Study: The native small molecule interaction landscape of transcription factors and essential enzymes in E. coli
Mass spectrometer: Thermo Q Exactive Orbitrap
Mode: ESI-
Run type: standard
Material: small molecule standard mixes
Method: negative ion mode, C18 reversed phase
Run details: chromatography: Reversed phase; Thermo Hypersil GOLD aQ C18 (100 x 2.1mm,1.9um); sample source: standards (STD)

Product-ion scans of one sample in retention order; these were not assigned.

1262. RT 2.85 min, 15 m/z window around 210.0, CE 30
Mass | Relative
59.012 | 8
107.012 | 9
116.049 | 9
116.927 | 13
141.927 | 11
142.924 | 40
144.008 | 34
151.003 | 39
152.970 | 15
160.935 | 16
162.954 | 12
177.902 | 15
180.965 | 100
181.965 | 24
182.962 | 19
197.991 | 15
204.029 | 13
207.011 | 14

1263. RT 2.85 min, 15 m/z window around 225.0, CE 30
Mass | Relative
116.049 | 64
117.053 | 11
142.923 | 8
160.039 | 28
168.948 | 7
174.040 | 9
177.902 | 14
178.932 | 44
180.928 | 10
184.876 | 11
185.874 | 12
196.942 | 100
198.939 | 14
200.019 | 77
201.007 | 12
201.022 | 13
202.017 | 11
224.938 | 12

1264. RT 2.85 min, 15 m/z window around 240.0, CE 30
Mass | Relative
73.010 | 12
79.956 | 17
87.007 | 15
116.049 | 24
116.927 | 39
146.960 | 15
150.915 | 26
174.955 | 12
181.159 | 14
190.018 | 21
194.906 | 15
194.927 | 23
196.943 | 25
210.958 | 10
212.937 | 16
215.997 | 100
225.150 | 17
228.871 | 14

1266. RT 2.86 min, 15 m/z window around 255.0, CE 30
Mass | Relative
59.012 | 46
79.956 | 23
87.007 | 45
102.987 | 24
116.049 | 24
116.927 | 27
130.016 | 24
131.012 | 17
146.960 | 35
174.955 | 25
210.904 | 100
212.900 | 56
215.975 | 21
219.845 | 60
221.840 | 22
238.898 | 48
255.032 | 15
255.233 | 81

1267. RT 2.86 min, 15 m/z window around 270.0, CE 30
Mass | Relative
59.012 | 23
79.956 | 20
104.983 | 12
116.049 | 28
118.965 | 27
130.981 | 10
136.932 | 15
138.927 | 13
146.960 | 100
148.956 | 9
174.955 | 70
192.933 | 12
208.960 | 9
220.928 | 15
228.067 | 15
248.924 | 25
269.046 | 34
270.053 | 10

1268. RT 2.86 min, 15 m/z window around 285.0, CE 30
Mass | Relative
116.049 | 100
117.053 | 10
120.961 | 16
130.086 | 11
130.982 | 17
146.960 | 40
148.956 | 8
158.978 | 7
160.039 | 20
174.955 | 29
183.011 | 12
199.182 | 9
215.997 | 86
217.001 | 11
243.992 | 97
244.997 | 9
252.980 | 7
285.080 | 23

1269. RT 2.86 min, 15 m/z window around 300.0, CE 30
Mass | Relative
79.956 | 4
118.965 | 14
120.960 | 3
135.044 | 5
136.931 | 7
138.929 | 4
146.960 | 100
148.956 | 3
164.927 | 7
166.924 | 3
174.955 | 73
175.959 | 2
179.034 | 5
183.011 | 10
220.928 | 3
255.056 | 3
299.095 | 17
300.100 | 4

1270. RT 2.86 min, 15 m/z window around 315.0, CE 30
Mass | Relative
57.033 | 40
87.008 | 28
91.762 | 30
116.050 | 33
144.127 | 28
146.960 | 100
160.841 | 38
174.955 | 70
183.011 | 87
210.393 | 32
215.997 | 53
236.906 | 39
243.992 | 38
248.377 | 31
264.903 | 28
290.877 | 63
311.132 | 58
311.166 | 55

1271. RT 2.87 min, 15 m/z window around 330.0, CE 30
Mass | Relative
50.656 | 1
57.033 | 1
64.745 | 1
68.109 | 1
68.994 | 100
69.998 | 1
73.515 | 1
87.008 | 2
91.216 | 1
91.761 | 2
112.452 | 1
116.049 | 2
146.961 | 2
166.993 | 60
167.996 | 3
183.012 | 2
226.042 | 1

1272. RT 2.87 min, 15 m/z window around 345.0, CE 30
Mass | Relative
54.602 | 32
60.746 | 25
64.958 | 24
67.150 | 25
87.008 | 31
116.049 | 92
146.960 | 40
165.132 | 28
180.965 | 34
215.998 | 100
220.927 | 37
243.990 | 49
249.783 | 29
254.873 | 34
266.932 | 52
282.930 | 43
310.924 | 44
320.422 | 32

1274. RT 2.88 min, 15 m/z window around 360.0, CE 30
Mass | Relative
68.055 | 26
69.566 | 26
76.076 | 27
85.566 | 31
85.808 | 26
88.403 | 27
105.510 | 27
116.049 | 80
161.756 | 28
174.956 | 28
186.783 | 33
196.943 | 56
200.019 | 72
215.997 | 77
236.906 | 100
243.992 | 56
264.901 | 84
326.902 | 81

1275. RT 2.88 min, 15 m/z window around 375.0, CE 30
Mass | Relative
55.431 | 27
59.665 | 25
70.814 | 26
92.771 | 31
107.618 | 36
116.049 | 79
146.961 | 41
170.004 | 100
184.699 | 35
210.902 | 33
215.998 | 97
236.908 | 38
243.993 | 59
274.799 | 34
351.203 | 34

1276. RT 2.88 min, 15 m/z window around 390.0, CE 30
Mass | Relative
51.557 | 33
53.774 | 37
56.100 | 40
66.024 | 44
67.824 | 49
75.484 | 46
103.567 | 47
116.049 | 100
124.298 | 46
132.978 | 73
146.960 | 97
148.957 | 86
204.912 | 50
210.905 | 80
215.998 | 95
220.449 | 48
226.461 | 47
360.162 | 54

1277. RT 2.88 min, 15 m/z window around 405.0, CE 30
Mass | Relative
91.756 | 55
116.050 | 70
120.961 | 58
146.960 | 100
148.956 | 80
151.003 | 50
174.956 | 66
200.021 | 41
215.491 | 33
215.998 | 99
216.891 | 35
218.915 | 34
219.095 | 33
227.224 | 37
228.015 | 42
234.221 | 35
243.993 | 66
250.921 | 35

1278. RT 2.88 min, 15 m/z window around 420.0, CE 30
Mass | Relative
81.848 | 17
93.088 | 16
106.240 | 17
116.049 | 48
136.931 | 21
143.540 | 15
146.960 | 70
148.956 | 25
151.249 | 17
174.025 | 18
174.955 | 84
215.997 | 82
243.992 | 100
254.897 | 19
280.894 | 22
295.039 | 18
303.956 | 18
373.951 | 25

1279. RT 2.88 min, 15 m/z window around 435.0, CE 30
Mass | Relative
61.846 | 19
64.760 | 19
85.447 | 21
92.219 | 21
92.927 | 23
113.323 | 23
116.049 | 50
146.960 | 100
161.919 | 22
174.955 | 85
225.722 | 22
242.510 | 22
273.568 | 24
280.894 | 29
338.865 | 25
382.859 | 64
408.623 | 22

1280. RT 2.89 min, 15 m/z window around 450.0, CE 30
Mass | Relative
59.564 | 51
69.703 | 54
87.171 | 62
116.049 | 84
146.960 | 63
173.850 | 67
174.955 | 91
178.359 | 67
200.019 | 100
277.703 | 61
312.921 | 64
335.002 | 68
366.114 | 67
415.452 | 61

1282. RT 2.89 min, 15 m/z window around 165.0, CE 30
Mass | Relative
68.994 | 100
69.998 | 1
111.080 | 1
115.075 | 1
116.049 | 42
116.927 | 6
117.053 | 4
130.086 | 1
130.982 | 1
132.980 | 1
136.931 | 1
147.044 | 3
153.091 | 1
160.039 | 1
160.841 | 1
162.838 | 1

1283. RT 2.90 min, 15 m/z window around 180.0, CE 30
Mass | Relative
68.994 | 3
90.970 | 2
112.984 | 4
116.927 | 2
118.965 | 56
125.096 | 2
133.028 | 2
141.867 | 2
143.932 | 2
146.960 | 100
147.963 | 3
150.953 | 3
154.946 | 12
168.961 | 2
172.829 | 1
174.955 | 6
177.018 | 7
177.902 | 1

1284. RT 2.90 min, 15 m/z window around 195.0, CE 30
Mass | Relative
59.012 | 32
61.987 | 43
99.924 | 25
102.055 | 37
139.112 | 87
143.932 | 22
150.914 | 76
153.912 | 19
155.107 | 27
160.841 | 100
162.838 | 82
164.835 | 31
168.962 | 41
170.936 | 21
172.885 | 39
177.902 | 19
183.102 | 36
194.906 | 48

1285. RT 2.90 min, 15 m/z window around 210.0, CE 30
Mass | Relative
116.928 | 17
141.927 | 9
142.924 | 36
144.008 | 34
151.002 | 41
152.970 | 12
160.935 | 15
162.954 | 10
169.122 | 13
170.999 | 12
177.902 | 16
180.965 | 100
181.965 | 16
182.962 | 19
186.914 | 12
197.991 | 18
204.029 | 13
207.011 | 10

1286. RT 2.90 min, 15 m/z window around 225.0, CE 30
Mass | Relative
116.049 | 60
118.965 | 9
160.039 | 20
170.943 | 15
174.040 | 9
177.902 | 15
178.932 | 33
180.929 | 10
184.876 | 17
187.871 | 10
196.943 | 100
197.943 | 10
198.939 | 14
200.020 | 64
201.007 | 11
201.022 | 13
219.846 | 10
224.938 | 11

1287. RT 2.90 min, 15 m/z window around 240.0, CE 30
Mass | Relative
79.956 | 19
87.008 | 25
99.925 | 12
116.050 | 25
116.927 | 47
146.960 | 20
150.915 | 26
168.925 | 12
178.933 | 13
190.019 | 18
194.906 | 17
194.927 | 29
196.942 | 37
210.959 | 16
212.938 | 18
215.997 | 100
217.001 | 15
225.150 | 21

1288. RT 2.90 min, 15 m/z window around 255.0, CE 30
Mass | Relative
59.012 | 30
79.956 | 28
87.007 | 41
102.987 | 28
115.919 | 23
116.049 | 20
116.927 | 26
130.016 | 41
130.982 | 18
131.012 | 28
146.960 | 49
210.904 | 99
212.900 | 50
215.974 | 35
219.845 | 33
221.842 | 20
238.900 | 60
255.232 | 100

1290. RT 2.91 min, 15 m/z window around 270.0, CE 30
Mass | Relative
57.033 | 12
59.012 | 31
79.956 | 21
104.983 | 9
116.049 | 14
118.965 | 25
136.931 | 13
138.928 | 15
146.960 | 100
164.927 | 14
174.955 | 43
200.019 | 9
204.065 | 10
220.929 | 10
230.046 | 8
248.922 | 9
256.061 | 12
269.046 | 27

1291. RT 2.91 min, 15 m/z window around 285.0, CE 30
Mass | Relative
116.049 | 98
117.053 | 9
118.965 | 10
120.961 | 18
130.086 | 32
130.982 | 17
146.960 | 49
148.956 | 12
158.978 | 10
160.039 | 20
174.955 | 30
183.010 | 14
199.180 | 31
215.997 | 87
243.992 | 100
244.996 | 14
285.080 | 27
285.182 | 21

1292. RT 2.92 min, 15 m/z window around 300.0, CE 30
Mass | Relative
68.994 | 4
79.956 | 3
91.763 | 2
118.965 | 15
120.961 | 7
135.044 | 7
136.931 | 9
146.960 | 100
148.956 | 7
164.926 | 7
174.955 | 77
179.034 | 7
183.012 | 13
220.928 | 2
227.060 | 3
255.056 | 4
299.095 | 18
300.099 | 5

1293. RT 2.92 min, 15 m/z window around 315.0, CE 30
Mass | Relative
57.033 | 26
59.012 | 28
83.079 | 23
87.007 | 24
91.761 | 29
107.858 | 23
118.965 | 26
146.960 | 100
150.953 | 24
174.955 | 85
183.011 | 80
215.998 | 26
264.900 | 24
280.895 | 23
288.882 | 51
290.878 | 36
311.167 | 32
313.112 | 33

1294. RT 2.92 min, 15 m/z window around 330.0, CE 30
Mass | Relative
57.033 | 1
59.012 | 1
68.994 | 100
69.998 | 2
87.007 | 1
166.993 | 55
167.995 | 2
183.011 | 1
238.900 | 1
252.879 | 2

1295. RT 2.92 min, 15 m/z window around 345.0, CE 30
Mass | Relative
70.601 | 40
99.654 | 47
116.049 | 100
121.047 | 42
127.171 | 45
146.960 | 97
154.382 | 50
175.838 | 47
180.966 | 61
180.989 | 67
183.011 | 71
202.488 | 46
215.997 | 84
254.872 | 54
265.917 | 54
282.929 | 58
336.451 | 53
341.145 | 59
